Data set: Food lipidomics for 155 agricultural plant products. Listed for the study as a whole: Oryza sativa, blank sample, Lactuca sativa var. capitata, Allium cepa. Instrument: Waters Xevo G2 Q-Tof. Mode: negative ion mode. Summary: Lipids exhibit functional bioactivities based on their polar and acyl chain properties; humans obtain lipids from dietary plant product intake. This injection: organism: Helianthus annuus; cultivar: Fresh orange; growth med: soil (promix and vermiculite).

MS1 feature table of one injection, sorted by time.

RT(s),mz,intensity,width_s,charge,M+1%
401,951.517,1.7e2,2,-,-
401,134.036,3.4e2,2,-,-
401,799.679,3.1e2,2,-,-
401,195.808,3.2e2,1,-,-
401,1442.920,3.1e2,4,-,-
401,146.876,2.0e2,1,-,-
401,1007.767,7.3e2,3,-,-
401,696.474,4.3e2,10,-,-
401,159.973,1.9e2,1,-,-
402,673.474,2.3e2,3,-,-
402,142.879,1.8e2,4,-,-
402,1007.786,4.7e2,4,-,-
402,842.588,2.7e2,3,1,71
402,125.038,1.8e2,3,-,-
402,144.881,2.7e2,2,-,-
402,697.479,5.2e2,4,-,-
402,694.465,3.7e2,2,-,-
402,887.703,3.6e2,1,-,-
402,769.427,3.0e2,3,-,-
402,1446.942,1.6e2,2,-,-
402,856.609,1.5e2,1,-,-
403,931.693,3.0e2,2,-,-
403,938.529,3.0e2,1,1,69
403,848.600,2.9e2,3,-,-
403,929.712,2.2e2,2,-,-
403,115.920,1.9e2,2,-,-
403,159.976,1.5e2,2,-,-
403,871.625,6.2e2,2,-,-
403,913.702,2.6e2,2,-,-
403,868.595,2.4e2,3,-,-
403,187.939,2.1e2,2,-,-
403,758.446,2.0e2,1,-,-
403,962.730,1.6e2,1,-,-
403,322.715,2.1e2,2,-,-
403,914.686,3.7e2,6,-,-
403,137.028,1.6e2,2,-,-
403,195.811,1.5e2,6,-,-
404,320.713,3.8e2,2,-,-
404,673.469,3.8e2,3,-,-
404,697.494,5.4e2,2,-,-
404,940.536,1.5e2,3,-,-
404,106.040,1.7e2,4,-,-
404,144.885,4.2e2,2,-,-
405,691.437,4.0e2,4,-,-
405,1009.784,1.5e2,3,-,-
405,669.442,5.3e2,4,-,-
405,937.535,4.9e2,6,-,-
405,160.840,1.6e2,2,-,-
405,101.934,2.0e2,2,-,-
405,952.543,2.4e2,2,-,-
405,1441.900,2.4e2,3,-,-
405,134.036,1.6e2,6,-,-
406,928.699,3.9e2,2,-,-
406,110.038,2.7e2,2,-,-
406,144.878,1.7e2,2,-,-
406,694.449,3.9e2,9,-,-
406,127.048,2.3e2,2,-,-
406,1445.950,4.1e2,5,-,-
406,322.709,2.7e2,4,-,-
406,197.810,2.2e2,2,-,-
406,699.499,2.1e2,2,-,-
406,123.057,1.8e2,3,-,-
407,199.807,1.8e2,4,-,-
407,180.838,5.6e2,5,-,-
407,219.845,3.3e2,2,-,-
408,697.474,4.5e2,3,-,-
408,142.884,2.4e2,2,-,-
408,915.700,1.8e2,2,-,-
408,187.939,2.1e2,3,-,-
408,672.468,6.8e2,10,-,-
408,669.458,6.0e2,5,1,38
408,144.877,4.4e2,1,-,-
408,197.804,4.0e2,5,-,-
408,915.688,1.9e2,2,-,-
408,199.803,1.6e2,4,-,-
408,953.513,1.6e2,1,-,-
409,793.443,1.9e2,3,-,-
409,106.042,2.3e2,3,-,-
409,144.927,1.5e2,3,-,-
409,756.454,3.7e2,2,-,-
409,916.685,2.1e2,3,-,-
410,560.513,5.3e2,4,-,-
410,545.491,3.8e2,2,-,-
410,102.933,3.0e2,1,-,-
410,691.429,5.4e2,2,-,-
410,485.281,1.8e2,2,-,-
410,136.054,1.7e2,2,-,-
410,870.630,5.1e2,3,1,75
410,942.716,2.7e2,3,-,-
410,546.492,2.5e2,2,-,-
410,673.472,2.2e2,3,-,-
411,115.919,2.1e2,1,-,-
411,159.975,1.8e2,1,-,-
411,320.715,3.4e2,2,-,-
411,1442.936,2.4e2,6,-,-
412,485.290,3.6e2,2,-,-
412,123.056,3.3e2,2,-,-
412,842.577,2.2e2,2,-,-
412,134.033,1.5e2,1,-,-
412,195.808,2.2e2,8,-,-
412,545.501,3.7e2,1,-,-
412,942.739,2.2e2,2,-,-
412,137.007,1.6e2,2,-,-
413,1441.889,2.0e2,4,-,-
413,1447.951,6.2e2,6,-,-
413,107.030,1.9e2,2,-,-
413,756.672,1.6e2,2,-,-
413,136.052,1.5e2,3,-,-
413,197.808,4.4e2,2,-,-
413,545.493,3.0e2,3,-,-
413,939.532,2.6e2,4,-,-
413,783.682,1.9e2,2,-,-
413,1543.903,1.7e2,2,-,-
414,672.474,4.8e2,3,-,-
414,124.050,2.8e2,2,-,-
414,1419.937,2.7e2,3,-,-
414,856.603,3.3e2,1,-,-
414,802.548,2.4e2,4,-,-
414,1467.928,2.1e2,8,-,-
414,134.037,3.0e2,1,-,-
414,769.427,1.9e2,2,-,-
415,793.440,3.7e2,1,-,-
415,694.455,3.9e2,7,-,-
415,322.717,2.1e2,2,-,-
415,144.881,3.8e2,3,-,-
416,696.467,6.4e2,16,-,-
416,1444.938,5.8e2,1,-,-
416,197.804,3.8e2,1,-,-
416,937.539,3.1e2,2,-,-
416,842.598,2.4e2,5,-,-
416,324.711,1.8e2,3,-,-
416,769.413,1.6e2,1,-,-
416,1448.958,1.5e2,2,-,-
417,197.810,2.2e2,2,-,-
417,101.931,1.9e2,4,-,-
417,943.726,2.1e2,3,-,-
417,870.626,5.8e2,5,-,-
418,219.841,1.7e2,1,-,-
418,769.440,2.4e2,2,-,-
418,159.975,1.9e2,3,-,-
418,180.841,6.7e2,6,-,-
418,791.405,2.1e2,1,-,-
418,691.425,2.7e2,4,-,-
418,142.883,2.0e2,3,-,-
418,1442.924,1.6e2,2,-,-
419,672.467,6.8e2,5,-,-
419,1059.816,1.9e2,2,-,-
419,793.437,1.9e2,2,-,-
419,699.486,2.0e2,2,-,-
419,106.040,1.7e2,2,-,-
419,197.800,2.4e2,2,-,-
420,670.455,3.0e2,6,-,-
420,144.882,2.8e2,3,-,-
420,669.440,4.9e2,2,-,-
420,791.413,1.8e2,2,-,-
421,121.041,2.9e2,2,-,-
421,221.846,2.3e2,2,-,-
421,545.492,1.9e2,3,-,-
421,1421.950,2.2e2,2,-,-
421,1441.914,1.8e2,2,-,-
421,574.534,6.2e2,1,-,-
422,1443.930,4.4e2,8,-,-
422,939.549,3.9e2,3,-,-
422,769.437,3.4e2,1,-,-
422,1420.952,2.6e2,1,-,-
422,320.718,1.6e2,1,-,-
422,1447.949,6.4e2,3,-,-
422,694.453,4.1e2,2,-,-
422,783.585,2.4e2,3,-,-
422,756.452,2.1e2,2,-,-
422,954.529,1.8e2,2,-,-
422,793.606,7.3e2,5,-,-
423,159.978,5.6e2,3,-,-
423,868.610,2.1e2,1,-,-
423,101.931,1.8e2,2,-,-
423,195.810,2.1e2,2,-,-
423,609.510,1.6e2,1,-,-
424,322.717,4.3e2,2,-,-
424,142.882,1.8e2,4,-,-
424,1446.967,5.7e2,2,-,-
424,870.622,4.9e2,9,-,-
424,937.541,4.6e2,3,-,-
424,916.718,2.1e2,2,-,-
424,545.486,1.8e2,3,-,-
424,791.408,2.7e2,2,-,-
424,1037.791,4.1e2,2,-,-
424,1419.928,3.5e2,3,1,74
424,142.879,2.8e2,3,-,-
424,157.932,1.7e2,3,-,-
424,113.002,1.5e2,2,-,-
425,1447.967,6.7e2,2,-,-
425,915.732,3.4e2,3,-,-
425,197.805,3.1e2,3,-,-
425,1469.941,1.6e2,2,-,-
425,669.456,5.5e2,4,-,-
425,187.941,2.8e2,1,-,-
425,938.529,2.7e2,5,-,-
425,1450.947,2.2e2,2,-,-
425,698.479,2.2e2,4,-,-
425,195.807,4.2e2,1,-,-
425,197.811,3.7e2,2,-,-
425,320.713,2.4e2,3,-,-
425,148.053,1.6e2,1,-,-
425,1449.962,2.8e2,3,-,-
425,868.601,1.8e2,2,-,-
426,1444.928,4.4e2,1,-,-
426,1422.954,2.3e2,2,-,-
426,670.454,2.8e2,4,-,-
426,139.008,2.5e2,2,-,-
426,124.052,1.5e2,2,-,-
427,694.464,2.9e2,1,-,-
427,871.627,2.5e2,2,-,-
427,123.058,2.6e2,2,-,-
427,485.286,2.6e2,2,-,-
427,794.428,1.6e2,2,-,-
427,669.444,4.3e2,2,-,-
427,134.036,2.6e2,2,-,-
428,1444.926,4.4e2,3,-,-
428,195.812,3.3e2,4,-,-
428,699.506,2.2e2,3,-,-
428,767.425,1.8e2,2,-,-
429,795.628,5.3e2,6,-,-
429,796.644,3.0e2,3,-,-
429,674.493,1.8e2,2,-,-
429,123.052,1.6e2,3,-,-
429,951.512,1.9e2,2,1,75
429,201.958,1.8e2,3,-,-
429,187.942,1.6e2,3,-,-
429,787.607,1.6e2,2,-,-
429,694.460,3.8e2,3,-,-
429,1422.939,2.2e2,3,-,-
430,106.042,2.5e2,3,-,-
430,144.883,4.3e2,2,-,-
430,1446.957,7.1e2,2,1,141
430,673.487,3.0e2,3,-,-
430,221.841,1.8e2,2,-,-
430,133.040,2.1e2,3,-,-
432,769.422,1.9e2,2,-,-
432,937.519,2.4e2,2,-,-
432,696.471,5.8e2,8,-,-
432,870.623,5.3e2,11,-,-
432,197.808,3.3e2,3,-,-
432,320.713,2.4e2,2,-,-
432,127.051,1.7e2,3,-,-
432,137.008,1.6e2,2,-,-
432,694.453,3.1e2,2,-,-
432,939.543,2.8e2,2,-,-
432,159.977,1.5e2,2,-,-
433,1447.957,7.0e2,3,-,-
433,937.543,2.8e2,2,-,-
433,1444.904,4.1e2,2,-,-
433,101.931,2.7e2,1,-,-
433,871.630,2.4e2,5,-,-
433,672.461,5.5e2,2,-,-
433,1061.828,3.3e2,2,-,-
433,791.429,2.5e2,2,-,-
434,672.471,5.3e2,9,-,-
434,793.392,1.8e2,2,-,-
434,157.936,1.8e2,3,-,-
434,868.595,2.5e2,2,-,-
434,697.481,5.0e2,3,-,-
434,871.636,3.1e2,2,-,-
435,1446.950,4.2e2,5,-,-
435,937.532,2.7e2,2,-,-
435,1061.798,1.8e2,1,-,-
435,769.437,2.2e2,3,-,-
435,219.848,3.8e2,1,-,-
435,673.475,3.8e2,2,-,-
435,195.815,2.6e2,1,-,-
435,802.573,2.2e2,1,-,-
435,694.457,3.5e2,5,-,-
435,691.438,3.0e2,5,-,-
435,159.975,1.9e2,1,-,-
435,1422.951,1.6e2,2,-,-
436,187.943,2.5e2,3,-,-
436,1444.898,2.7e2,2,-,-
436,938.534,4.0e2,2,-,-
436,1449.967,3.1e2,3,-,-
436,943.742,2.0e2,2,-,-
436,1444.942,2.6e2,2,-,-
436,106.040,2.1e2,3,-,-
437,692.438,2.0e2,2,-,-
437,937.519,2.8e2,2,-,-
437,673.481,1.6e2,1,-,-
437,1422.944,1.7e2,3,-,-
438,106.045,1.6e2,2,-,-
438,699.498,1.6e2,2,-,-
438,767.421,1.5e2,2,-,-
438,109.038,6.9e2,2,-,-
438,533.525,3.8e2,1,-,-
438,1066.841,1.9e2,1,-,-
438,697.484,4.3e2,3,-,-
438,954.536,1.7e2,2,-,-
439,1424.943,1.6e2,2,-,-
439,221.842,1.6e2,2,-,-
439,1450.969,1.5e2,2,-,-
440,670.461,4.0e2,2,-,-
440,1443.896,2.3e2,2,-,-
440,106.043,2.7e2,2,-,-
440,871.633,2.1e2,4,-,-
440,1446.930,4.4e2,2,-,-
440,123.056,3.2e2,3,-,-
440,199.803,1.7e2,4,-,-
440,756.447,1.5e2,1,-,-
440,914.689,1.5e2,3,-,-
441,1423.940,2.5e2,2,-,-
441,159.977,2.1e2,4,-,-
441,124.052,1.8e2,5,-,-
441,670.438,3.9e2,1,-,-
441,691.422,3.8e2,1,-,-
441,938.527,2.6e2,2,-,-
441,142.885,2.1e2,3,-,-
441,134.036,3.1e2,1,-,-
441,197.805,2.8e2,5,-,-
441,139.005,2.4e2,3,-,-
441,1448.965,4.8e2,3,-,-
441,1443.933,4.2e2,3,-,-
441,127.052,1.7e2,2,-,-
442,142.880,1.7e2,2,-,-
442,694.444,5.6e2,1,-,-
442,1446.959,4.0e2,3,1,138
442,142.887,2.1e2,2,-,-
442,101.933,1.8e2,3,-,-
442,734.456,1.8e2,2,-,-
442,1087.822,1.7e2,1,-,-
442,673.469,3.6e2,2,-,-
442,1065.846,2.8e2,2,-,-
443,951.507,2.4e2,4,-,-
443,195.812,3.0e2,4,-,-
443,1423.952,2.1e2,3,1,63
443,130.039,1.6e2,2,-,-
444,697.472,6.7e2,2,-,-
444,692.432,1.5e2,2,-,-
444,180.842,5.8e2,4,-,-
444,1446.943,3.2e2,5,-,-
445,672.480,6.1e2,2,-,-
445,1448.962,3.4e2,3,-,-
445,842.578,1.8e2,4,-,-
445,485.281,1.7e2,3,-,-
445,699.495,1.6e2,2,-,-
445,791.418,3.9e2,2,-,-
445,1444.927,3.7e2,2,-,-
445,144.884,2.2e2,2,-,-
445,691.437,3.4e2,4,-,-
445,698.478,1.9e2,4,-,-
445,1450.996,1.6e2,4,-,-
445,871.637,4.0e2,3,-,-
445,741.662,2.6e2,3,-,-
445,942.735,1.8e2,3,-,-
446,137.039,1.8e2,2,-,-
446,930.754,5.7e2,2,-,-
446,142.882,3.0e2,3,-,-
446,1449.975,2.6e2,7,-,-
447,195.809,3.7e2,3,-,-
447,144.879,2.2e2,2,-,-
447,791.405,1.8e2,1,-,-
447,219.844,2.0e2,2,-,-
447,545.504,1.5e2,2,-,-
447,187.943,3.4e2,2,-,-
447,937.526,2.7e2,2,-,-
447,1423.952,2.3e2,2,-,-
447,1445.942,4.2e2,1,-,-
447,122.035,1.9e2,1,-,-
448,1448.977,2.8e2,2,-,-
448,1443.945,2.4e2,1,-,-
448,694.462,4.2e2,1,-,-
448,769.434,1.8e2,4,-,-
448,870.593,1.6e2,3,-,-
449,124.054,1.7e2,3,-,-
449,1447.964,4.6e2,2,-,-
449,322.717,2.8e2,3,-,-
449,951.514,1.7e2,2,-,-
449,199.805,5.2e2,2,-,-
449,868.616,1.9e2,3,-,-
450,221.841,3.0e2,2,-,-
450,137.010,2.9e2,1,-,-
450,123.056,2.4e2,4,-,-
450,187.942,2.3e2,2,-,-
450,938.539,3.2e2,5,1,64
450,673.460,5.0e2,1,-,-
450,195.812,3.9e2,3,-,-
450,1423.951,3.7e2,1,-,-
450,803.562,2.9e2,2,-,-
450,197.806,5.4e2,1,-,-
450,670.445,2.5e2,3,-,-
451,180.840,6.6e2,10,-,-
451,700.488,1.8e2,2,-,-
451,871.613,1.7e2,4,-,-
451,1444.906,1.6e2,1,-,-
451,320.718,2.2e2,1,-,-
451,960.760,1.7e2,3,-,-
451,148.049,3.5e2,1,-,-
451,868.602,2.6e2,1,-,-
452,694.453,6.8e2,2,-,-
452,1449.963,2.9e2,2,-,-
452,938.562,2.6e2,2,-,-
452,933.735,2.3e2,2,-,-
452,935.716,2.1e2,1,-,-
452,601.557,6.8e2,5,1,51
452,1445.943,4.6e2,3,-,-
